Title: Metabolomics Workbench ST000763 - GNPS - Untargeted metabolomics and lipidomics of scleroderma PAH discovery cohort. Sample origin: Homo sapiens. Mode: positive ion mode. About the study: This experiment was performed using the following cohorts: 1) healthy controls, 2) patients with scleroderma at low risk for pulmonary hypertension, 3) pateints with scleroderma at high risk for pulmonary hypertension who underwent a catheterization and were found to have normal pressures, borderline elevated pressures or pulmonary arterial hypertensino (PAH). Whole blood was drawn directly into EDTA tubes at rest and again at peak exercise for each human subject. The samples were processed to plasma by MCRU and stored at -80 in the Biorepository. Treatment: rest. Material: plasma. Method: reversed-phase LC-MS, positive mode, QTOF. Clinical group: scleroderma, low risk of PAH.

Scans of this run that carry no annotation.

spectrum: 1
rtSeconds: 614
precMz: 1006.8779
m_z: [88.115, 100.113, 102.128, 601.523, 602.521, 872.778, 903.722, 904.753, 905.747, 921.718, 1006.878]
relInt: [1, 1, 20, 1, 1, 1, 1, 1, 1, 1, 100]

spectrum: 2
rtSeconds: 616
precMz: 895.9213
m_z: [88.113, 89.116, 578.523, 579.525, 580.529, 591.819, 592.831, 607.853, 608.864, 609.860, 827.706, 830.663, 860.703, 878.723]
relInt: [100, 30, 15, 21, 14, 14, 22, 14, 11, 12, 34, 28, 30, 16]

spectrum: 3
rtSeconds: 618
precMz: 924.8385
m_z: [313.264, 315.268, 575.502, 577.516, 599.502, 601.517, 603.533, 625.517, 627.532, 629.548, 651.532, 653.547, 889.760, 907.772]
relInt: [10, 9, 66, 30, 10, 47, 27, 70, 71, 10, 74, 10, 11, 100]

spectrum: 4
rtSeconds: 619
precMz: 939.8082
m_z: [59.063, 575.498, 627.539, 642.539, 651.541, 854.726, 857.723, 879.733, 904.836, 907.761, 922.786, 939.810]
relInt: [4, 1, 1, 1, 1, 37, 1, 1, 1, 1, 2, 100]

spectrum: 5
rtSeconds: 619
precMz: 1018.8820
m_z: [88.112, 549.493, 550.514, 575.493, 576.496, 578.527, 677.443, 853.699, 854.714, 854.743, 933.783, 1001.705, 1001.817, 1018.876]
relInt: [12, 3, 2, 2, 2, 1, 1, 1, 4, 3, 2, 23, 2, 100]

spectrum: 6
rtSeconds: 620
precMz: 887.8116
m_z: [576.508, 587.504, 588.508, 589.521, 590.523, 591.536, 592.536, 599.503, 600.504, 601.517, 602.519, 614.520, 869.849, 870.764]
relInt: [8, 21, 43, 52, 100, 9, 17, 27, 61, 14, 37, 9, 50, 56]

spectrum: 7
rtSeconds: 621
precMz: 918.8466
m_z: [88.113, 603.538, 605.549, 612.887, 613.892, 614.896, 615.899, 915.913, 918.845]
relInt: [55, 1, 1, 4, 54, 42, 2, 2, 100]

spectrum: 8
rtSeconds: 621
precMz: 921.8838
m_z: [88.114, 89.117, 102.128, 577.516, 603.535, 604.534, 612.890, 613.892, 614.894, 615.901, 616.896, 617.904, 633.858, 879.728]
relInt: [100, 29, 7, 6, 5, 4, 6, 8, 17, 26, 29, 15, 4, 4]

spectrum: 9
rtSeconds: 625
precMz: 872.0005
m_z: [263.241, 572.583, 573.478, 574.472, 574.517, 576.490, 589.513, 598.583, 599.500, 599.530, 601.525, 854.745, 854.801, 855.731]
relInt: [19, 51, 27, 27, 58, 68, 31, 28, 21, 28, 14, 63, 100, 33]

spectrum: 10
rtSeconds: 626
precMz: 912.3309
m_z: [264.268, 591.534, 607.852, 608.860, 609.867, 610.871, 611.877, 612.886, 613.892, 614.621, 625.518, 894.862, 895.769, 905.756]
relInt: [10, 21, 83, 100, 94, 66, 47, 26, 14, 12, 7, 65, 9, 7]

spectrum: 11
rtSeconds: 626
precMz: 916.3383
m_z: [610.871, 611.878, 612.885, 613.891, 614.891, 916.338]
relInt: [6, 55, 51, 21, 3, 100]

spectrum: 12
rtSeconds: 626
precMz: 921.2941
m_z: [611.879, 612.893, 613.890, 614.895, 615.896, 616.896, 921.307]
relInt: [1, 1, 3, 8, 16, 14, 100]

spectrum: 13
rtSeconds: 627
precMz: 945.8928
m_z: [88.113, 89.116, 100.113, 942.848]
relInt: [100, 9, 4, 3]

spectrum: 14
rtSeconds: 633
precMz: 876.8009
m_z: [265.251, 339.289, 575.501, 577.514, 578.527, 578.903, 579.097, 579.266, 579.453, 603.529, 605.530, 859.770, 874.000, 876.795]
relInt: [9, 5, 8, 100, 8, 4, 4, 24, 16, 90, 9, 24, 6, 61]

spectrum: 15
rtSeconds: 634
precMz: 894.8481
m_z: [88.112, 325.094, 551.518, 577.398, 577.521, 578.529, 623.493, 829.645, 829.688, 834.759, 859.688, 859.731, 877.898, 894.842]
relInt: [13, 3, 2, 3, 6, 6, 5, 6, 5, 9, 3, 8, 3, 100]

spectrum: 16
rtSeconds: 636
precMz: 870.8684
m_z: [264.268, 392.394, 573.483, 575.506, 586.593, 599.498, 614.622, 853.736, 870.861]
relInt: [12, 1, 1, 1, 1, 1, 14, 1, 100]

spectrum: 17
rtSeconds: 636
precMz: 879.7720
m_z: [576.505, 577.513, 578.520, 579.524, 580.528, 581.539, 582.542, 603.530, 604.537, 605.540, 606.543, 608.561, 862.781]
relInt: [8, 27, 66, 100, 84, 14, 10, 7, 37, 73, 64, 2, 8]

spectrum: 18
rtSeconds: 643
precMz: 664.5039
m_z: [135.121, 161.135, 257.223, 367.335, 369.354, 552.334, 563.394, 577.409, 577.435, 608.407, 629.533, 646.567, 647.432, 664.512]
relInt: [3, 6, 4, 8, 100, 8, 8, 3, 3, 4, 22, 3, 6, 7]

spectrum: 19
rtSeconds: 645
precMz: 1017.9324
m_z: [102.129, 161.130, 369.351, 551.495, 591.536, 649.585, 729.665, 737.699, 883.725, 883.777, 957.748, 959.773, 959.809, 1017.932]
relInt: [1, 1, 29, 1, 1, 1, 3, 2, 1, 3, 2, 1, 3, 100]

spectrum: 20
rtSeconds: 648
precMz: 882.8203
m_z: [552.505, 553.513, 577.516, 579.527, 580.524, 581.535, 582.543, 583.539, 605.553, 606.553, 607.558, 608.562, 609.568, 882.825]
relInt: [7, 5, 3, 9, 10, 10, 5, 4, 3, 2, 7, 16, 15, 100]

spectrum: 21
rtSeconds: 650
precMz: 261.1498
m_z: [88.113, 98.976, 99.980, 140.004, 141.007, 142.039, 159.032, 159.970, 160.039, 174.107, 201.074, 219.134, 242.973, 244.109]
relInt: [53, 100, 36, 11, 24, 11, 41, 11, 25, 18, 32, 20, 21, 14]

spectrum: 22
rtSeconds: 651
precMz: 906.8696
m_z: [576.508, 577.516, 579.525, 603.536, 604.538, 605.542, 606.553, 607.562, 608.569, 609.572, 632.570, 633.580, 889.797, 889.828]
relInt: [5, 66, 5, 14, 46, 76, 50, 100, 15, 18, 10, 51, 3, 3]

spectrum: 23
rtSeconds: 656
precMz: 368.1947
m_z: [88.114, 89.117, 102.127, 116.145, 155.081, 215.185, 222.122, 280.100, 281.098, 281.160, 281.198, 285.201, 333.270, 351.239]
relInt: [100, 15, 68, 12, 12, 10, 9, 12, 46, 16, 27, 9, 10, 30]

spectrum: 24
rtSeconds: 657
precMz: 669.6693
m_z: [147.117, 161.132, 243.211, 369.352, 370.355]
relInt: [3, 3, 2, 74, 100]

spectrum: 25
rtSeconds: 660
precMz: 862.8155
m_z: [561.522, 563.536, 565.552, 575.498, 577.519, 589.552, 591.569, 603.530, 617.588, 645.613, 827.695, 845.728, 845.788, 862.814]
relInt: [6, 29, 45, 11, 5, 61, 10, 4, 4, 4, 2, 2, 11, 100]

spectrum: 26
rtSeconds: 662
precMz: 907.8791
m_z: [549.485, 550.490, 577.516, 578.519, 580.536, 605.547, 606.551, 607.563, 608.566, 633.578, 634.581, 636.597, 662.617, 890.818]
relInt: [3, 5, 14, 26, 3, 48, 100, 34, 68, 13, 33, 4, 4, 2]

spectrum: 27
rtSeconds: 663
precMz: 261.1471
m_z: [93.068, 98.976, 99.978, 140.001, 141.006, 142.038, 159.033, 160.043, 200.064, 201.025, 201.058, 219.081, 220.060, 244.115]
relInt: [8, 100, 12, 16, 16, 29, 22, 27, 8, 19, 19, 8, 16, 8]

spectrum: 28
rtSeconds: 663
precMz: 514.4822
m_z: [88.113, 116.146, 413.272, 514.487]
relInt: [97, 2, 23, 100]

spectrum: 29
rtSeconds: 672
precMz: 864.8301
m_z: [551.508, 563.536, 565.555, 577.516, 579.539, 591.570, 593.582, 619.583, 619.612, 647.623, 675.650, 829.852, 847.814, 864.834]
relInt: [2, 16, 72, 16, 2, 77, 10, 4, 4, 10, 2, 3, 19, 100]

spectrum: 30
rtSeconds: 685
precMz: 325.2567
m_z: [84.081, 88.113, 196.145, 208.170, 222.976, 223.109, 224.138, 224.176, 238.155, 242.184, 264.987, 283.156, 308.256, 325.261]
relInt: [4, 100, 6, 6, 8, 8, 5, 8, 18, 12, 15, 3, 5, 54]

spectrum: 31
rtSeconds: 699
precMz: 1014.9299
m_z: [575.501, 601.518, 603.535, 629.550, 657.581, 691.658, 713.641, 715.658, 717.675, 741.674, 997.912, 1014.939]
relInt: [1, 16, 1, 1, 1, 1, 1, 16, 16, 1, 3, 100]

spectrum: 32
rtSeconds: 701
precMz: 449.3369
m_z: [59.063, 88.113, 102.128, 350.340, 449.340]
relInt: [46, 1, 4, 1, 100]

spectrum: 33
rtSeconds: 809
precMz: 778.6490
m_z: [193.016, 221.047, 237.042, 461.293, 473.329, 489.326, 491.339, 713.577, 725.611, 731.589, 743.622, 760.647, 761.632, 778.658]
relInt: [3, 17, 4, 7, 30, 3, 3, 3, 11, 4, 100, 3, 13, 96]

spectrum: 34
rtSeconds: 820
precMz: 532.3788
m_z: [55.021, 89.007, 115.021, 143.016, 161.027, 329.214, 347.225, 515.412, 532.382]
relInt: [3, 2, 4, 25, 2, 33, 2, 100, 22]

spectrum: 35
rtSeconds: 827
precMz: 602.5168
m_z: [88.113, 217.122, 385.317, 420.817, 498.923, 525.224, 584.782, 602.517]
relInt: [48, 1, 1, 1, 1, 2, 1, 100]

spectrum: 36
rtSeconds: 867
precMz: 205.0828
m_z: [63.930, 78.953, 85.948, 118.085, 119.978, 122.941, 127.956, 128.957, 145.054, 163.969, 169.966, 170.966, 186.993, 187.993]
relInt: [10, 10, 8, 17, 13, 29, 60, 42, 12, 92, 100, 67, 66, 53]

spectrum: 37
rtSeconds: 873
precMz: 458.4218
m_z: [88.113, 89.114, 102.129, 155.034, 173.043, 285.167, 286.170, 315.179, 375.176, 397.298, 398.296, 441.254, 441.321, 458.420]
relInt: [100, 3, 4, 2, 5, 3, 3, 5, 2, 8, 41, 2, 15, 84]

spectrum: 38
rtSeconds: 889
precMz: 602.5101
m_z: [88.113, 217.122, 384.320, 413.268, 525.219, 537.246, 555.252, 602.517]
relInt: [50, 2, 1, 1, 1, 1, 1, 100]

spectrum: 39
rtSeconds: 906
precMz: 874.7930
m_z: [263.240, 575.504, 577.518, 601.516, 603.534, 770.949, 778.722, 787.607, 814.498, 814.984, 856.483, 857.750, 871.982, 874.783]
relInt: [1, 25, 20, 25, 3, 1, 2, 2, 1, 1, 1, 5, 1, 100]

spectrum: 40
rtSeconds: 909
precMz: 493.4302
m_z: [60.083, 102.129, 103.132]
relInt: [2, 100, 27]

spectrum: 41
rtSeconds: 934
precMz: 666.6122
m_z: [147.117, 369.351, 631.537, 649.550, 666.616]
relInt: [2, 100, 7, 3, 55]

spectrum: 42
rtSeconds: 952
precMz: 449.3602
m_z: [59.063, 102.128]
relInt: [100, 4]

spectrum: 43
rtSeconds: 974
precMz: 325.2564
m_z: [84.082, 88.113, 127.087, 196.146, 208.170, 222.975, 223.106, 224.138, 238.154, 242.185, 264.986, 266.185, 283.162, 308.260]
relInt: [6, 100, 3, 5, 8, 5, 9, 3, 19, 12, 21, 4, 6, 6]

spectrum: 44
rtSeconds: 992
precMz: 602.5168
m_z: [88.113, 217.124, 385.324, 498.886, 585.356, 602.516]
relInt: [47, 1, 1, 1, 2, 100]

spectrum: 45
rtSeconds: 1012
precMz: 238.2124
m_z: [84.082, 88.113, 112.052, 137.034, 154.061, 154.098, 155.081, 196.107, 196.144, 221.153]
relInt: [7, 100, 4, 2, 2, 5, 2, 6, 12, 8]

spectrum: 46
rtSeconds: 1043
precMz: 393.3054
m_z: [57.073, 71.088, 113.133, 114.136, 149.023, 150.026, 151.028, 167.034, 168.037, 169.039, 262.154, 263.153, 280.162, 281.165]
relInt: [3, 5, 3, 2, 100, 84, 52, 10, 12, 9, 2, 2, 7, 9]

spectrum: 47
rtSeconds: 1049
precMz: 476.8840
m_z: [88.111, 128.953, 263.013, 303.044, 356.924, 372.851, 394.215, 398.846, 414.827, 416.864, 416.905, 433.026, 458.863, 460.288]
relInt: [22, 25, 65, 18, 54, 15, 26, 51, 32, 100, 21, 21, 17, 33]

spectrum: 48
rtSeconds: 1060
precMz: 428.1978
m_z: [60.083, 88.113, 102.128, 185.117, 238.979, 271.153, 323.948, 338.860, 356.872, 367.942, 367.975, 428.197]
relInt: [3, 72, 100, 3, 2, 8, 2, 6, 5, 4, 3, 65]

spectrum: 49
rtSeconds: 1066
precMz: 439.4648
m_z: [88.113, 89.118, 102.128, 269.156, 338.207, 352.193, 352.227, 352.358, 422.370, 439.459]
relInt: [100, 3, 7, 4, 3, 3, 7, 14, 2, 69]

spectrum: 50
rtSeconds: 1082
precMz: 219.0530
m_z: [54.988, 71.954, 98.976, 158.996, 159.032, 203.143, 219.052]
relInt: [7, 2, 100, 21, 39, 6, 3]

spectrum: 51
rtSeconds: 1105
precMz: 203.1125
m_z: [82.999, 101.009, 101.951, 102.093, 102.128, 143.019, 143.056, 161.069, 161.097, 161.967, 173.106, 185.086, 188.132, 203.114]
relInt: [100, 72, 9, 6, 6, 20, 88, 4, 6, 6, 10, 6, 5, 42]
